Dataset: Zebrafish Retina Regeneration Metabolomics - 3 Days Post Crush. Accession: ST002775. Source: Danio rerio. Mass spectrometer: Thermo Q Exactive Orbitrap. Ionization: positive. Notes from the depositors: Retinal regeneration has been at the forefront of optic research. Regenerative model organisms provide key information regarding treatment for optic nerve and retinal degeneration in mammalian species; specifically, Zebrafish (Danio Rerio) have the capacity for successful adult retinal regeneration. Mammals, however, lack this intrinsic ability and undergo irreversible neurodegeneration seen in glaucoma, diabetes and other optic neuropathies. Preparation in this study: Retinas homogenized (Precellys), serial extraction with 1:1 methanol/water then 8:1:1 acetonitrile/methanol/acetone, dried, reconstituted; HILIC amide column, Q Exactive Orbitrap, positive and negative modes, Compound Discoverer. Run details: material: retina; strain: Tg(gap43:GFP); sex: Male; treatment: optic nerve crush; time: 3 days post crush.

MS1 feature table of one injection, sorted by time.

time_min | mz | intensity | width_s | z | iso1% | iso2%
1.95 | 209.118 | 1.3e6 | 10 | 1 | 8 | 32
1.95 | 101.041 | 6.4e5 | 12 | - | - | -
1.95 | 293.121 | 6.2e5 | 12 | - | - | -
1.95 | 175.077 | 5.9e5 | 10 | - | - | -
1.95 | 139.050 | 4.9e5 | 9 | - | - | -
1.95 | 118.067 | 3.0e5 | 12 | - | - | -
1.95 | 79.019 | 3.0e5 | 10 | - | - | -
1.95 | 212.103 | 2.9e5 | 13 | - | - | -
1.95 | 231.043 | 2.8e5 | 12 | - | - | -
1.95 | 233.080 | 2.6e5 | 12 | - | - | -
1.95 | 198.160 | 2.5e5 | 21 | - | - | -
1.95 | 75.045 | 2.0e5 | 13 | - | - | -
1.95 | 136.059 | 2.0e5 | 4 | - | - | -
1.95 | 156.070 | 1.8e5 | 13 | - | - | -
1.96 | 310.147 | 1.3e6 | 13 | 1 | 12 | -
1.96 | 192.069 | 1.0e6 | 29 | 1 | 11 | -
1.96 | 309.151 | 5.9e5 | 12 | 1 | 11 | 25
1.96 | 315.102 | 5.5e5 | 12 | 1 | 11 | -
1.96 | 334.159 | 3.5e5 | 15 | - | - | -
1.96 | 314.106 | 2.9e5 | 12 | - | - | -
1.96 | 127.056 | 2.6e5 | 13 | - | - | -
1.96 | 292.124 | 2.6e5 | 14 | - | - | -
1.96 | 149.081 | 1.8e5 | 20 | - | - | -
1.96 | 422.326 | 1.8e5 | 25 | - | - | -
1.96 | 79.041 | 1.5e5 | 12 | - | - | -
1.98 | 103.956 | 1.2e6 | 90 | - | - | -
1.98 | 186.149 | 3.6e5 | 14 | - | - | -
1.98 | 176.093 | 3.0e5 | 15 | - | - | -
1.98 | 146.063 | 2.2e5 | 28 | - | - | -
1.98 | 236.110 | 2.1e5 | 21 | - | - | -
1.98 | 314.088 | 2.0e5 | 16 | - | - | -
2.00 | 146.081 | 8.4e5 | 30 | - | - | -
2.00 | 150.058 | 4.2e5 | 31 | - | - | -
2.00 | 253.093 | 2.5e5 | 24 | - | - | -
2.03 | 193.097 | 3.0e6 | 17 | 1 | 13 | -
2.03 | 126.895 | 4.0e5 | 28 | - | - | -
2.03 | 115.076 | 2.2e5 | 36 | - | - | -
2.03 | 123.094 | 1.8e5 | 37 | - | - | -
2.05 | 122.099 | 3.0e5 | 17 | - | - | -
2.05 | 162.058 | 1.8e5 | 15 | - | - | -
2.05 | 338.178 | 1.7e5 | 17 | - | - | -
2.07 | 137.059 | 1.5e6 | 8 | - | - | -
2.09 | 174.149 | 1.6e6 | 15 | 1 | 11 | -
2.09 | 136.022 | 1.1e6 | 8 | - | - | -
2.09 | 149.117 | 4.1e5 | 5 | - | - | -
2.10 | 348.210 | 2.3e6 | 22 | 1 | 22 | 5
2.10 | 81.045 | 1.0e6 | 15 | - | - | -
2.10 | 287.157 | 6.6e5 | 22 | - | - | -
2.10 | 124.897 | 3.8e5 | 29 | - | - | -
2.10 | 287.163 | 2.3e5 | 19 | - | - | -
2.10 | 200.176 | 1.5e5 | 17 | - | - | -
2.12 | 122.071 | 1.1e6 | 5 | - | - | -
2.12 | 287.161 | 3.8e5 | 25 | - | - | -
2.12 | 309.132 | 2.4e5 | 15 | - | - | -
2.12 | 178.086 | 2.2e5 | 22 | - | - | -
2.12 | 210.079 | 1.9e5 | 40 | - | - | -
2.14 | 152.107 | 4.8e5 | 15 | - | - | -
2.14 | 271.116 | 4.0e5 | 15 | - | - | -
2.16 | 163.133 | 4.9e5 | 32 | - | - | -
2.16 | 245.186 | 2.7e5 | 24 | - | - | -
2.17 | 287.142 | 9.4e5 | 12 | - | - | -
2.17 | 287.143 | 8.7e5 | 5 | - | - | -
2.17 | 149.117 | 6.1e5 | 16 | - | - | -
2.17 | 289.150 | 2.8e5 | 20 | - | - | -
2.17 | 175.123 | 2.5e5 | 61 | - | - | -
2.19 | 234.133 | 1.1e6 | 60 | - | - | -
2.19 | 287.158 | 7.9e5 | 29 | 1 | 16 | -
2.19 | 158.044 | 3.4e5 | 36 | - | - | -
2.19 | 134.081 | 2.5e5 | 30 | - | - | -
2.19 | 192.132 | 2.5e5 | 39 | - | - | -
2.19 | 214.121 | 2.1e5 | 24 | - | - | -
2.21 | 147.092 | 2.7e6 | 58 | - | - | -
2.21 | 100.076 | 2.3e6 | 20 | - | - | -
2.21 | 154.097 | 1.3e6 | 16 | 1 | 7 | -
2.21 | 353.040 | 2.8e5 | 13 | - | - | -
2.21 | 351.042 | 2.7e5 | 15 | - | - | -
2.21 | 137.107 | 2.5e5 | 29 | - | - | -
2.21 | 125.090 | 2.3e5 | 72 | - | - | -
2.21 | 300.290 | 1.6e5 | 24 | - | - | -
2.23 | 161.107 | 7.3e5 | 39 | - | - | -
2.24 | 119.086 | 1.1e6 | 15 | - | - | -
2.24 | 281.106 | 2.1e5 | 20 | - | - | -
2.24 | 284.237 | 2.0e5 | 25 | - | - | -
2.24 | 206.147 | 1.7e5 | 119 | - | - | -
2.26 | 124.087 | 2.7e6 | 102 | - | - | -
2.26 | 172.133 | 6.6e5 | 15 | 1 | 11 | -
2.26 | 220.112 | 4.2e5 | 7 | - | - | -
2.26 | 360.238 | 2.9e5 | 24 | - | - | -
2.26 | 113.060 | 2.3e5 | 50 | - | - | -
2.26 | 119.035 | 1.7e5 | 15 | - | - | -
2.28 | 173.081 | 4.1e5 | 68 | - | - | -
2.28 | 143.081 | 3.0e5 | 32 | - | - | -
2.28 | 132.066 | 2.4e5 | 13 | - | - | -
2.28 | 152.138 | 1.8e5 | 19 | - | - | -
2.30 | 139.050 | 1.1e6 | 6 | - | - | -
2.30 | 86.097 | 6.2e5 | 20 | - | - | -
2.30 | 114.055 | 5.4e5 | 16 | - | - | -
2.30 | 324.091 | 2.5e5 | 16 | - | - | -
2.30 | 98.024 | 2.1e5 | 7 | - | - | -
2.31 | 148.095 | 2.9e5 | 81 | - | - | -
